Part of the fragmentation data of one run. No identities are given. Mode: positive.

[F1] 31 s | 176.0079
95.0083 | 999
104.0121 | 490
86.0024 | 404
86.9948 | 210
125.0119 | 198
96.0002 | 144
146.0064 | 124
118.0005 | 122
138.9959 | 93
87.0395 | 90

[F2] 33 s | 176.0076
95.0080 | 999
94.9911 | 302
104.0142 | 169
146.0077 | 117
171.0005 | 115
116.0076 | 110
86.0006 | 109
78.9770 | 106
110.9786 | 94
125.0082 | 94

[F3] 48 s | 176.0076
95.0078 | 999
116.0044 | 425
104.0120 | 314
134.9774 | 112
146.0034 | 109
76.9988 | 103
86.0037 | 92
86.9921 | 90
98.9894 | 89
117.9375 | 57

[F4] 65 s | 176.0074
104.0158 | 999
95.0101 | 962
86.0017 | 401
96.0008 | 195
146.0223 | 148
107.0011 | 133
125.0120 | 130
116.1496 | 126
77.9847 | 122
129.0048 | 122

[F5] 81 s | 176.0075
116.0074 | 999
95.0084 | 914
86.0041 | 686
86.9968 | 332
76.9988 | 172
96.9957 | 144
104.0040 | 138
125.0135 | 131
109.0262 | 119
95.9983 | 119

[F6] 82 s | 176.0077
95.0077 | 999
86.0026 | 348
116.0040 | 313
106.9991 | 258
86.9914 | 236
134.0168 | 165
126.0126 | 118
96.0072 | 103
104.0139 | 102
146.0043 | 89

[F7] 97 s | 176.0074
95.0091 | 999
86.0044 | 607
116.0054 | 420
104.0146 | 287
146.0112 | 141
107.0025 | 103
96.0034 | 94
138.0018 | 68
116.9978 | 54
86.0735 | 45

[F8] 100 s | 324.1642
127.0756 | 999
81.0698 | 470
85.0643 | 429
187.0083 | 275
109.0621 | 258
140.9961 | 166
166.0218 | 136
145.0907 | 119
129.0510 | 112
82.0701 | 107

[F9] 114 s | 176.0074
95.0089 | 999
104.0135 | 327
86.0041 | 296
116.0018 | 133
95.9932 | 100
76.9940 | 94
146.0072 | 86
86.9919 | 63
77.9325 | 53
109.0001 | 53

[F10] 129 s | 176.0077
95.0098 | 999
86.0044 | 493
104.0145 | 463
116.0033 | 312
125.0104 | 134
96.0047 | 119
107.0045 | 118
76.9985 | 90
87.9948 | 63
77.9841 | 61

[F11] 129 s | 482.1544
352.0956 | 999
306.0903 | 616
309.0764 | 289
264.0421 | 265
482.1578 | 221
262.0623 | 197
196.0155 | 185
193.0298 | 160
290.0587 | 157
353.0987 | 146

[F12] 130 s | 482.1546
352.0931 | 999
306.0882 | 475
264.0409 | 460
309.0744 | 418
482.1569 | 256
262.0598 | 233
196.0161 | 222
193.0287 | 206
316.1187 | 151
310.0815 | 140

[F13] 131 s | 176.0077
95.0093 | 999
104.0136 | 550
86.0033 | 528
116.0044 | 386
125.0111 | 214
107.0007 | 176
146.0053 | 74
115.9725 | 70
94.8862 | 52
108.9948 | 50

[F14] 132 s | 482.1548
352.0936 | 999
306.0881 | 519
264.0429 | 314
482.1592 | 277
193.0302 | 218
196.0137 | 206
290.0559 | 183
309.0758 | 170
244.0514 | 156
262.0635 | 156

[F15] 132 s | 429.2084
249.1473 | 999
191.1064 | 225
111.0439 | 203
123.0799 | 167
126.0677 | 138
145.1012 | 90
195.0993 | 67
81.0695 | 66
250.1501 | 64
241.0828 | 58

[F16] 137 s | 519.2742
193.1585 | 999
85.0283 | 807
149.1317 | 567
133.1035 | 539
175.1483 | 486
95.0836 | 255
107.0837 | 200
119.0860 | 199
309.1212 | 176
211.1697 | 158

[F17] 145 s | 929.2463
509.1234 | 999
671.1783 | 743
491.1176 | 569
833.2283 | 383
653.1694 | 364
239.0709 | 342
672.1764 | 305
510.1285 | 235
815.2241 | 203
473.1142 | 148

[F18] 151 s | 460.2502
263.1659 | 999
107.0858 | 573
135.0811 | 551
137.0963 | 395
111.0446 | 317
81.0698 | 316
125.0963 | 284
153.0927 | 277
119.0857 | 251
245.1557 | 202

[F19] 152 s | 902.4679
263.1647 | 999
135.0809 | 221
137.0970 | 141
264.1679 | 125
111.0443 | 121
460.2581 | 107
153.0921 | 90
245.1589 | 87
125.0972 | 77
107.0860 | 64

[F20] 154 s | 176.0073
95.0104 | 999
116.0064 | 991
104.0143 | 817
86.0050 | 643
125.0098 | 412
107.9905 | 329
95.9984 | 261
146.0070 | 242
77.9926 | 128
76.9975 | 125

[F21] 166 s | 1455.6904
439.3585 | 999
279.1081 | 731
225.0760 | 633
97.0277 | 626
147.0646 | 536
265.0934 | 449
115.0387 | 431
295.1027 | 410
133.0502 | 401
129.0551 | 382

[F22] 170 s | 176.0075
95.0089 | 999
104.0141 | 648
116.0057 | 620
86.0054 | 349
96.0039 | 133
125.0114 | 117
76.9979 | 102
105.0075 | 94
106.9947 | 85
86.9930 | 78

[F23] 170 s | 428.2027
165.0187 | 999
383.1504 | 437
183.0300 | 235
193.0521 | 91
166.0228 | 84
243.1015 | 61
384.1569 | 57

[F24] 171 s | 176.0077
95.0089 | 999
104.0130 | 569
86.0027 | 448
116.0051 | 296
86.9924 | 218
95.9987 | 212
125.0097 | 156
106.9999 | 146
76.9996 | 141
146.0086 | 111

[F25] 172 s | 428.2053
165.0177 | 999
383.1497 | 430
183.0267 | 317
193.0496 | 103
184.0351 | 101
211.0764 | 65
141.0201 | 62
384.1575 | 60
383.1056 | 51
166.0213 | 49

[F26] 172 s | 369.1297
179.0349 | 999
153.0164 | 319
123.0450 | 166
180.0336 | 127
141.0696 | 111
253.0054 | 86
252.0534 | 72
187.0707 | 64
291.1573 | 56
137.0252 | 54

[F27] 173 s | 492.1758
316.1104 | 999
362.1181 | 490
319.0975 | 388
492.1826 | 193
326.1384 | 156
317.1114 | 127
284.1299 | 106
244.0549 | 103
363.1170 | 73
230.0366 | 71

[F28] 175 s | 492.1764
316.1095 | 999
362.1178 | 481
319.0976 | 470
492.1771 | 275
326.1379 | 190
317.1148 | 178
244.0499 | 154
318.1110 | 133
320.1076 | 121
321.1094 | 94

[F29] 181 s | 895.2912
448.1535 | 999
318.0903 | 792
272.0847 | 784
275.0708 | 439
230.0375 | 217
450.1532 | 212
300.0804 | 201
319.0980 | 170
320.0873 | 162
449.1563 | 129

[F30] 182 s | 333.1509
333.1513 | 999
270.1146 | 697
172.0420 | 456
242.0822 | 392
216.0646 | 290
170.0951 | 276
298.1072 | 262
199.0624 | 260
228.1000 | 251
148.0427 | 220

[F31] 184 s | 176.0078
95.0097 | 999
104.0138 | 498
116.0054 | 344
86.0036 | 264
96.0000 | 220
125.0102 | 200
146.0092 | 184
107.0028 | 135
86.9945 | 112
77.9904 | 92

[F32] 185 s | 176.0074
95.0088 | 999
104.0144 | 893
116.0061 | 665
125.0120 | 406
86.0030 | 343
86.9926 | 191
105.0097 | 132
95.9886 | 128
76.9613 | 116
76.9987 | 109

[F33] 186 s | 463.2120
463.2155 | 999
315.1430 | 750
333.1546 | 719
298.1064 | 518
172.0407 | 429
270.1140 | 406
273.1319 | 380
242.0821 | 347
280.0983 | 318
254.1173 | 285

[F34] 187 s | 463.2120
463.2180 | 999
333.1546 | 879
298.1108 | 828
172.0393 | 670
280.0984 | 669
273.1325 | 534
270.1156 | 525
315.1440 | 516
252.1031 | 493
171.1026 | 405

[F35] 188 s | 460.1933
330.1345 | 999
312.1234 | 853
270.1125 | 834
460.1996 | 805
280.0991 | 775
172.0381 | 547
252.1022 | 529
215.0586 | 431
298.1096 | 390
228.0657 | 348

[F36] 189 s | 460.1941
280.0994 | 999
312.1216 | 767
270.1111 | 766
172.0368 | 609
330.1340 | 584
252.1043 | 464
460.1939 | 439
173.0489 | 326
156.0803 | 308
216.0687 | 297

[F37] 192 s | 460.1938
330.1352 | 999
252.1030 | 595
280.0984 | 501
460.1996 | 462
270.1136 | 447
312.1251 | 360
215.0582 | 248
224.1056 | 246
172.0388 | 222
242.0810 | 219

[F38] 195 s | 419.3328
347.2947 | 999
365.3047 | 605
93.0699 | 204
348.2910 | 179
95.0857 | 165
121.1047 | 132
149.1304 | 118
135.1162 | 116
81.0716 | 115
107.0850 | 113

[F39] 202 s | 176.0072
95.0089 | 999
86.0039 | 848
104.0134 | 672
116.0038 | 277
95.9977 | 213
86.9951 | 164
125.0103 | 159
76.9975 | 149
105.0008 | 138
102.9566 | 118

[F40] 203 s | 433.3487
361.3123 | 999
379.3256 | 571
95.0851 | 383
380.3185 | 252
251.2107 | 210
249.1878 | 169
272.0780 | 155
121.1001 | 128
233.2277 | 121
127.1119 | 110

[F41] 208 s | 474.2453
153.0179 | 999
179.0332 | 548
439.2107 | 321
383.1450 | 249
365.1355 | 192
293.0820 | 163
281.0795 | 148
384.1522 | 91
171.0303 | 80
299.0884 | 77

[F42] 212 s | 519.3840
387.3247 | 999
388.3339 | 494
405.3358 | 469
147.1173 | 467
95.0853 | 416
369.3124 | 341
119.0863 | 300
107.0836 | 202
197.1913 | 201
163.1543 | 198

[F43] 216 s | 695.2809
299.0563 | 999
269.0835 | 983
123.0443 | 953
325.1429 | 489
517.1858 | 315
165.0201 | 278
147.0442 | 273
477.1598 | 253
257.0806 | 238
177.0190 | 220

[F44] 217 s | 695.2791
123.0439 | 999
299.0540 | 907
269.0811 | 803
165.0216 | 351
325.1453 | 310
177.0179 | 283
147.0460 | 273
477.1561 | 239
153.0174 | 211
189.0511 | 192

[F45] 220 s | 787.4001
471.2017 | 999
453.1899 | 493
249.1109 | 271
472.2088 | 146
454.1950 | 128
177.0918 | 97
248.1103 | 75
205.0858 | 62
192.0422 | 62
149.0206 | 57

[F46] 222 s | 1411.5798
471.2019 | 999
453.1907 | 477
472.2060 | 277
249.1123 | 227
454.1951 | 118
205.0868 | 101
177.0910 | 100
248.1048 | 55
427.2155 | 43
163.0385 | 41

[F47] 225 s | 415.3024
263.2400 | 999
95.0861 | 802
81.0700 | 796
245.2284 | 687
337.2797 | 663
133.1053 | 356
153.1302 | 296
137.0965 | 234
161.1341 | 234
141.1291 | 219

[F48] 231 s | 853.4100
427.2129 | 999
428.2164 | 204
192.0415 | 186
150.0320 | 181
248.1061 | 149
249.1124 | 145
357.1318 | 95
230.0932 | 52

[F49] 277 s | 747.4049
729.4015 | 999
533.2500 | 499
747.4138 | 351
730.4047 | 273
241.0883 | 198
217.0861 | 194
711.3775 | 174
249.1132 | 162
647.3223 | 152
551.2627 | 136

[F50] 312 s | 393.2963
393.2995 | 999
149.0231 | 115
110.9143 | 71
351.1453 | 57
151.9438 | 41
152.9510 | 37
311.8281 | 35
92.9689 | 33
150.0242 | 28

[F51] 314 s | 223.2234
150.1373 | 999
107.0843 | 377
92.0570 | 254
122.1068 | 254
149.1316 | 180
223.2271 | 177
91.0555 | 167
161.1363 | 157
111.8585 | 120
109.1004 | 110

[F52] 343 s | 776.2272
299.0617 | 999
355.0685 | 878
225.0425 | 741
371.0989 | 709
285.0085 | 577
359.0275 | 499
91.0570 | 397
223.0639 | 372
429.0901 | 365
300.0604 | 280

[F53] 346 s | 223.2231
150.1348 | 999
149.1323 | 502
93.0675 | 334
108.0881 | 256
136.1208 | 255
94.0720 | 220
206.2019 | 200
135.1146 | 172
122.1026 | 166
96.0878 | 163

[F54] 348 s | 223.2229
150.1368 | 999
107.0849 | 575
108.0877 | 448
206.2098 | 327
121.0968 | 324
149.1340 | 320
91.0553 | 315
93.0680 | 307
124.1202 | 243
94.0737 | 209

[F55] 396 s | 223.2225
150.1369 | 999
121.1001 | 337
105.0450 | 319
206.1957 | 247
94.0759 | 235
107.0832 | 229
109.0665 | 154
109.1020 | 142
96.0553 | 136
93.0679 | 125

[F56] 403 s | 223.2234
150.1341 | 999
81.0670 | 691
93.0679 | 342
136.1202 | 328
149.1308 | 296
94.0724 | 294
122.1041 | 254
91.0545 | 241
107.0857 | 230
123.1172 | 214

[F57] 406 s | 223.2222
150.1376 | 999
149.1316 | 707
91.0548 | 491
94.0724 | 395
107.0838 | 328
96.0911 | 300
92.0573 | 299
122.1029 | 192
108.0883 | 174
106.0728 | 159

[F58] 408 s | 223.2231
150.1353 | 999
149.1286 | 360
108.0868 | 204
107.0821 | 144
122.1041 | 122
94.0728 | 116
93.0676 | 96
94.0593 | 72
121.1025 | 65
109.1005 | 61

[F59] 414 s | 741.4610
663.4565 | 999
495.2667 | 917
607.3948 | 604
551.3326 | 531
439.2040 | 445
664.4595 | 437
383.1404 | 369
496.2666 | 192
608.3982 | 163
440.2081 | 156

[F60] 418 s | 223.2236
150.1357 | 999
91.0544 | 622
79.0537 | 440
108.0895 | 300
121.0999 | 290
106.0725 | 280
149.1318 | 278
94.0716 | 262
93.0715 | 237
105.0440 | 233

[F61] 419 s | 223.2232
150.1355 | 999
107.0851 | 255
93.0660 | 235
105.0691 | 200
149.1314 | 199
136.1194 | 193
92.0577 | 186
121.0988 | 184
106.0752 | 144
108.0870 | 127

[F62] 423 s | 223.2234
150.1363 | 999
149.1348 | 700
93.0678 | 253
121.1020 | 216
206.1975 | 201
107.0855 | 171
95.0858 | 161
79.0537 | 125
150.0942 | 114
92.0618 | 110

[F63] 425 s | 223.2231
150.1377 | 999
206.2004 | 643
107.0853 | 591
93.0706 | 443
149.1332 | 371
105.0704 | 290
136.8734 | 225
95.0861 | 222
106.0725 | 221
108.0855 | 219

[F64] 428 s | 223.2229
150.1371 | 999
122.1028 | 431
149.1324 | 430
206.1972 | 367
91.0546 | 299
108.0883 | 279
105.0683 | 278
94.0721 | 274
82.0734 | 184
107.0857 | 170

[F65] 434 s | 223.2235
150.1377 | 999
206.1967 | 418
94.0726 | 326
107.0856 | 278
149.1318 | 227
135.1182 | 207
91.0539 | 184
93.0704 | 138
95.0841 | 138
223.2218 | 130

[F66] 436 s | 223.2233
150.1354 | 999
107.0887 | 394
149.1324 | 306
206.1977 | 250
92.0593 | 206
92.0440 | 183
105.0443 | 158
122.1042 | 148
91.0560 | 140
105.0688 | 126

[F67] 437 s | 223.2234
150.1364 | 999
149.1341 | 380
108.0887 | 339
93.0693 | 330
81.0704 | 262
206.1984 | 210
150.1091 | 153
105.0706 | 151
105.0378 | 148
110.1038 | 121

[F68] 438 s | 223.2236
150.1363 | 999
206.1987 | 578
107.0853 | 510
81.0757 | 290
122.1041 | 287
81.0637 | 266
149.1312 | 263
93.0715 | 244
108.0854 | 212
79.0540 | 198

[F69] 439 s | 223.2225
150.1377 | 999
149.1321 | 306
105.0693 | 248
79.0535 | 240
94.0710 | 233
108.0879 | 211
206.2014 | 209
93.0696 | 182
106.0753 | 161
136.1166 | 153

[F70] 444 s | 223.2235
150.1353 | 999
149.1323 | 599
206.1944 | 404
121.1002 | 365
107.0837 | 310
122.1040 | 248
108.0896 | 242
105.0698 | 233
79.0544 | 209
106.0471 | 209

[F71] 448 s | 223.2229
150.1375 | 999
108.0874 | 367
149.1335 | 367
91.0520 | 330
136.1218 | 283
94.0780 | 253
93.0694 | 207
92.0588 | 191
105.0448 | 179
107.0874 | 157

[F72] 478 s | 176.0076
95.0090 | 999
104.0144 | 530
116.0061 | 385
86.9941 | 207
86.0019 | 191
77.0011 | 172
125.0122 | 120
95.9991 | 102
117.0029 | 73
94.9436 | 58

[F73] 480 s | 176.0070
95.0101 | 999
104.0140 | 556
86.0045 | 417
116.0061 | 290
95.9997 | 203
146.0080 | 178
86.9928 | 149
125.0117 | 144
96.9948 | 79
109.9875 | 53

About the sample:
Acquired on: Maxis II HD Bruker q-TOF
Run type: standard
Material: 5,7-dihydroxy-2-[4-hydroxy-3-methoxy-5-(3-methylbut-2-enyl)phenyl]-2,3-dihydrochromen-4-one
Dataset: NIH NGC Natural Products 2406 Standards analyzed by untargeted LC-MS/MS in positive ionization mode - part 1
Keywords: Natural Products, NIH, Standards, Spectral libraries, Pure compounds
